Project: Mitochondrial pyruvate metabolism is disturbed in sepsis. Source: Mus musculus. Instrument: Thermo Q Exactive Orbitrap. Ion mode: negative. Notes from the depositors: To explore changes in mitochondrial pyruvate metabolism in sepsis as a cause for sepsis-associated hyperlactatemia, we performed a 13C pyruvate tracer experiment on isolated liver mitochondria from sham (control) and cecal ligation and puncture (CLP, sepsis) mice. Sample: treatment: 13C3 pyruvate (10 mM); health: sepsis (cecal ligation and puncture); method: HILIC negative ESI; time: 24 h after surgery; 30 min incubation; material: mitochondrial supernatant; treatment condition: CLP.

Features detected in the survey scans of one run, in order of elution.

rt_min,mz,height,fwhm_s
29.85,391.253,4.1e5,13
29.85,505.328,3.4e5,26
29.85,90.734,3.0e5,21
29.86,269.211,7.8e5,13
29.86,192.139,5.5e5,18
29.86,372.274,3.8e5,26
29.86,422.290,3.1e5,31
29.86,478.328,3.0e5,16
29.87,454.336,6.0e5,13
29.87,404.279,3.6e5,47
29.87,426.321,3.5e5,16
29.87,400.288,3.2e5,12
29.88,461.151,2.7e6,144
29.88,511.375,3.6e5,19
29.89,330.227,1.4e6,14
29.89,99.009,7.4e5,253
29.89,320.198,6.0e5,14
29.89,390.299,3.6e5,16
29.89,376.261,3.6e5,13
29.89,109.029,3.1e5,20
29.89,415.145,3.1e5,45
29.90,429.332,5.4e5,14
29.90,293.186,4.2e5,14
29.91,399.285,1.1e6,19
29.91,407.290,7.0e5,28
29.91,227.212,6.9e5,17
29.91,444.343,3.9e5,20
29.92,437.337,4.2e5,17
29.92,500.370,4.1e5,33
29.92,473.338,3.1e5,63
29.93,415.259,6.0e5,13
29.93,495.343,3.2e5,36
29.94,296.222,2.6e6,13
29.94,433.306,2.0e6,15
29.94,462.151,4.8e5,134
29.95,492.380,3.3e5,22
29.97,434.309,6.2e5,12
29.98,397.306,2.0e6,17
29.98,485.359,1.5e6,13
29.98,297.253,6.8e5,16
